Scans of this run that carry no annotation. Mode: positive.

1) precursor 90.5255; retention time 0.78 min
- Major (above 50% of base peak): 79.0161, 88.0236
- Minor (below 15%): 77.9973, 78.9201, 87.0072

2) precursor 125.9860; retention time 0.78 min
- Major (above 50% of base peak): 84.9425, 84.9585, 102.9697, 115.0228, 125.9876

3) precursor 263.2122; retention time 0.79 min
- Major (above 50% of base peak): 263.2137
- Moderate (15-50%): 119.0491
- Minor (below 15%): 120.0507, 134.0569, 170.0859, 190.1195, 192.1429, 239.0061, 239.8645, 240.9588

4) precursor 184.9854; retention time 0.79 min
- Major (above 50% of base peak): 114.9676, 117.9820, 126.9710, 142.9571, 143.9618, 143.9975, 144.9581, 160.9695, 162.0112, 179.9848

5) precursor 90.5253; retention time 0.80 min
- Major (above 50% of base peak): 79.0166, 88.0231
- Moderate (15-50%): 87.0033
- Minor (below 15%): 81.8935

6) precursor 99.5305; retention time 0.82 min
- Major (above 50% of base peak): 97.0300
- Moderate (15-50%): 88.0281, 97.9500

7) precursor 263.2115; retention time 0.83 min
- Major (above 50% of base peak): 119.0485, 263.2133
- Moderate (15-50%): 120.0488
- Minor (below 15%): 192.1347, 199.0705, 203.0426, 240.1226, 244.9777, 247.0483, 250.9227

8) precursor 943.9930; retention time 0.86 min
- Major (above 50% of base peak): 943.9969
- Moderate (15-50%): 125.0360, 384.9204, 490.8972, 626.9942, 656.7564, 769.9431, 793.8199, 903.6395, 922.0385

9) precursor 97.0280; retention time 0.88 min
- Major (above 50% of base peak): 96.0488, 97.0079, 97.5256

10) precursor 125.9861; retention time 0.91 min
- Major (above 50% of base peak): 81.0699, 84.9597
- Moderate (15-50%): 106.9968, 108.0441, 114.0291, 120.9810, 124.0508
- Minor (below 15%): 96.0294

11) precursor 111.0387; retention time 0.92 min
- Major (above 50% of base peak): 79.0170, 88.0240, 97.0280, 99.0106
- Moderate (15-50%): 87.0042, 88.0058, 88.8603, 100.0789, 100.8501
- Minor (below 15%): 96.0091

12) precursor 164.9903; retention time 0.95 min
- Major (above 50% of base peak): 84.9590, 122.9748, 124.0930, 135.9767, 136.9522, 141.9737, 142.9591, 143.0043, 146.9373
- Moderate (15-50%): 147.9875

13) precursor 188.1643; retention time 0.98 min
- Major (above 50% of base peak): 107.9615, 145.9891, 146.9540, 149.9651, 165.9835, 166.9778, 169.0347, 171.1454
- Moderate (15-50%): 125.9871, 163.9452

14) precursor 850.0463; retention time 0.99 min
- Major (above 50% of base peak): 808.0000
- Moderate (15-50%): 228.9034, 422.8997, 427.8325, 525.2404, 543.9722, 676.0060, 808.9834, 847.7850, 850.0391

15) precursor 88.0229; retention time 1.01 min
- Major (above 50% of base peak): 88.0237
- Moderate (15-50%): 79.0171, 81.3205

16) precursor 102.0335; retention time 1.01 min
- Major (above 50% of base peak): 79.0166, 88.0236
- Moderate (15-50%): 80.9624, 91.0228, 97.0281, 100.0330
- Minor (below 15%): 81.0143, 88.1157, 91.9203

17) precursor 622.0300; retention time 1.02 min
- Major (above 50% of base peak): 622.0235
- Moderate (15-50%): 165.0924, 210.9861, 254.9415, 287.9453, 307.1855, 353.3180, 476.9966, 477.9871, 551.9547

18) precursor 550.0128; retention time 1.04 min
- Major (above 50% of base peak): 526.9825
- Moderate (15-50%): 115.9608, 296.9208, 348.9229, 355.3511, 482.4324, 502.1320, 506.9910, 511.1403, 527.9913

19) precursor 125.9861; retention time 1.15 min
- Major (above 50% of base peak): 84.9611
- Moderate (15-50%): 99.0453, 102.9473, 102.9675, 125.9847
- Minor (below 15%): 88.9540

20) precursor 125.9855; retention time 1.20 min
- Major (above 50% of base peak): 84.9584
- Moderate (15-50%): 80.9930, 91.0078, 97.0609, 104.9318, 106.9865, 116.9692, 119.0013, 125.9848

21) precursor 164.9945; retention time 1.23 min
- Major (above 50% of base peak): 124.0862, 124.9515, 139.9864
- Moderate (15-50%): 100.9300, 100.9899, 102.9454, 141.9815, 143.0017, 148.0242
- Minor (below 15%): 98.9781

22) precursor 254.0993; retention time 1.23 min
- Major (above 50% of base peak): 115.0738, 133.0844, 145.9795, 155.1018, 169.9484, 172.0952, 181.1183, 194.0767, 219.1177, 231.0237

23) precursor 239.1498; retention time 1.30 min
- Major (above 50% of base peak): 133.0867
- Moderate (15-50%): 89.0513, 127.1459, 129.0857, 131.0858, 171.9660, 181.0892, 182.9131, 183.0637, 194.0235

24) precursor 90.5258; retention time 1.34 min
- Major (above 50% of base peak): 79.0173, 88.0228
- Moderate (15-50%): 89.0235, 90.5230

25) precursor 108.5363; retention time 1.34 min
- Major (above 50% of base peak): 77.9956, 97.0238
- Minor (below 15%): 104.0560

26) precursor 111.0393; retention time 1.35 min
- Major (above 50% of base peak): 79.0173, 83.0493, 87.0051, 88.0245, 99.0132, 111.0376
- Moderate (15-50%): 97.0649, 100.0214
- Minor (below 15%): 88.0563, 97.0257

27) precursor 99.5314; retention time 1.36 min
- Major (above 50% of base peak): 87.0044, 97.0277
- Moderate (15-50%): 80.9912, 88.0236

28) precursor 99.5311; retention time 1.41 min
- Major (above 50% of base peak): 88.0217
- Moderate (15-50%): 96.0119, 97.0234

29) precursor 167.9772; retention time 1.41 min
- Major (above 50% of base peak): 144.9609, 167.9778
- Moderate (15-50%): 98.9549, 121.9714, 127.9499, 139.0518, 139.9800, 143.9997, 149.9698, 151.0970

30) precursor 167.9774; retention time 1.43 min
- Major (above 50% of base peak): 167.9753
- Moderate (15-50%): 125.9837, 139.9840, 143.9967, 149.9666
- Minor (below 15%): 116.9652, 150.0164, 155.9946, 165.0009, 165.9882

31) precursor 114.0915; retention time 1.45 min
- Major (above 50% of base peak): 114.0904
- Minor (below 15%): 87.0035

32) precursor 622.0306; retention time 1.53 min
- Major (above 50% of base peak): 622.0361
- Moderate (15-50%): 186.0999, 272.9345, 281.1078, 373.9489, 386.9248, 396.4547, 451.4531, 455.9912, 579.4148

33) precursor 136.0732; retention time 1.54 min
- Major (above 50% of base peak): 91.0498, 100.0096, 113.0358, 117.9369, 118.9625, 133.0577
- Moderate (15-50%): 94.0633

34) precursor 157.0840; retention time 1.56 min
- Major (above 50% of base peak): 80.9448, 87.0444, 97.9898, 115.0933, 132.9797, 134.0572, 141.0922, 157.0829
- Moderate (15-50%): 124.0555, 124.9984

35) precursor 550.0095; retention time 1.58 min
- Major (above 50% of base peak): 317.8359, 451.9937, 460.8327, 481.0540, 491.8190, 519.0102, 526.9896, 540.5029
- Moderate (15-50%): 115.9588, 538.5079

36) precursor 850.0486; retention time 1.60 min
- Major (above 50% of base peak): 807.9980
- Moderate (15-50%): 175.9939, 432.9325, 435.8871, 565.9874, 697.4100, 809.0179
- Minor (below 15%): 438.8059, 583.9742, 635.9626

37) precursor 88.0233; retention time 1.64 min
- Major (above 50% of base peak): 88.0227
- Moderate (15-50%): 79.5111, 79.9959

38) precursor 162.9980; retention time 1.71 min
- Major (above 50% of base peak): 139.9838
- Moderate (15-50%): 98.9861, 101.0300, 101.1099, 117.9799, 119.9750, 140.0289, 143.9943, 150.0017, 162.9957

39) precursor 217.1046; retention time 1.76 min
- Major (above 50% of base peak): 115.9777, 130.0109, 143.9995, 148.9781, 157.9772, 179.0025, 191.0107, 192.9464, 197.0114, 211.2029

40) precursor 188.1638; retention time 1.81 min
- Major (above 50% of base peak): 100.0750, 124.9671, 125.9905, 128.9546, 137.9918, 147.9681, 151.0481, 159.0688, 165.9807, 166.9822

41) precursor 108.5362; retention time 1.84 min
- Major (above 50% of base peak): 88.0245, 96.0080, 104.0376
- Moderate (15-50%): 84.9571

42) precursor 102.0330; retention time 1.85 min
- Major (above 50% of base peak): 79.0181, 88.0241
- Moderate (15-50%): 78.8847, 84.9603, 87.8693, 90.9983, 97.0289, 97.0452, 98.0309, 100.0311

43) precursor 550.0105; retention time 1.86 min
- Major (above 50% of base peak): 184.9511, 229.9189, 352.8702, 372.1476, 460.4770, 470.9936, 490.5575, 492.0162, 527.4724, 538.9892

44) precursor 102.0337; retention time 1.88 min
- Major (above 50% of base peak): 88.0225
- Moderate (15-50%): 79.0170, 97.0282, 100.0298
- Minor (below 15%): 79.0543, 91.0248, 100.0093

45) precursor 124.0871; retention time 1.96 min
- Major (above 50% of base peak): 79.0171, 90.9774, 91.0256, 107.0707, 111.0383, 113.0312, 124.0855
- Moderate (15-50%): 100.0311

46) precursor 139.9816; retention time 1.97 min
- Major (above 50% of base peak): 139.9823
- Moderate (15-50%): 81.9421, 82.0141, 107.0296, 116.9653, 120.1033, 126.0427, 126.0628, 128.9363, 136.0483

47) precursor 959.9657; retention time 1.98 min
- Major (above 50% of base peak): 959.9617
- Moderate (15-50%): 256.9328, 287.1356, 533.8611, 545.9785, 619.7258, 673.4755, 735.1470, 752.4764, 759.0572

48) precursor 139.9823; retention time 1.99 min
- Major (above 50% of base peak): 139.9831
- Moderate (15-50%): 82.0287, 98.9543, 99.9595, 116.9660, 119.0228, 120.0139, 121.9737, 122.0217, 123.0429

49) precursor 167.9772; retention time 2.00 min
- Major (above 50% of base peak): 116.9653, 167.9776
- Moderate (15-50%): 80.9517, 99.0076, 126.9640, 129.0379, 136.9496, 144.0543, 150.0258, 160.0581

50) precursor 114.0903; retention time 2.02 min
- Major (above 50% of base peak): 114.0903
- Moderate (15-50%): 96.9627
- Minor (below 15%): 97.0646

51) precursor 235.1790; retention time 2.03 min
- Major (above 50% of base peak): 119.0484, 167.0370, 181.0831, 190.0443, 190.1209, 192.9911, 235.1787
- Moderate (15-50%): 185.0779, 194.9432, 219.1673

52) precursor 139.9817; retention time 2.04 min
- Major (above 50% of base peak): 139.9818
- Moderate (15-50%): 82.0254, 98.9579, 107.0170, 115.9710, 116.9661, 121.9732, 122.0390, 126.9622
- Minor (below 15%): 122.9743

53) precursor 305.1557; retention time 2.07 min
- Major (above 50% of base peak): 305.1578
- Moderate (15-50%): 93.0713
- Minor (below 15%): 124.0836, 129.1325, 137.0689, 187.0003, 203.0151, 245.1141, 252.9419, 257.0277

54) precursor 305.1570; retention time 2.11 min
- Major (above 50% of base peak): 305.1530
- Minor (below 15%): 103.0761, 169.0521, 170.0747, 188.0266, 195.0261, 202.0631, 249.0863, 262.0048, 286.2797

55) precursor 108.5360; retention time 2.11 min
- Major (above 50% of base peak): 86.9882, 90.9486, 100.0188
- Moderate (15-50%): 95.0108, 96.9645

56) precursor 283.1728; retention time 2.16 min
- Major (above 50% of base peak): 89.0599, 283.1697
- Moderate (15-50%): 97.0270, 126.9825, 127.1450, 133.0840, 165.0203, 237.8841, 259.0351, 271.0895

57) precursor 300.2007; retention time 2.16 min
- Major (above 50% of base peak): 283.1729
- Moderate (15-50%): 123.1108, 133.0847, 171.1314, 177.1089, 179.1187, 209.0980, 258.0706, 263.0836, 267.7641

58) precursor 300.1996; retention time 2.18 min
- Major (above 50% of base peak): 283.1768
- Moderate (15-50%): 85.1014, 89.0548, 123.1195, 131.0164, 197.0886, 223.0540, 233.0151, 259.0636, 268.0683

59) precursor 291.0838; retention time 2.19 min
- Major (above 50% of base peak): 291.0803
- Moderate (15-50%): 137.0630, 139.0391, 148.0518, 163.0392, 165.0560, 204.0317, 215.9057, 255.1119, 261.0847

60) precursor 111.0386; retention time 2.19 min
- Major (above 50% of base peak): 87.0041, 88.0223, 97.0271, 99.0131
- Moderate (15-50%): 77.9968, 79.0177, 96.0132, 102.0330, 109.0377, 111.0398

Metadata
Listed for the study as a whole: Homo sapiens, environmental samples
Mass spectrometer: maXis
Preparation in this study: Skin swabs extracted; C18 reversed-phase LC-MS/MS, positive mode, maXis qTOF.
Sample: method: C18 reversed-phase, positive mode, maXis; material: DEET insect repellent
Study: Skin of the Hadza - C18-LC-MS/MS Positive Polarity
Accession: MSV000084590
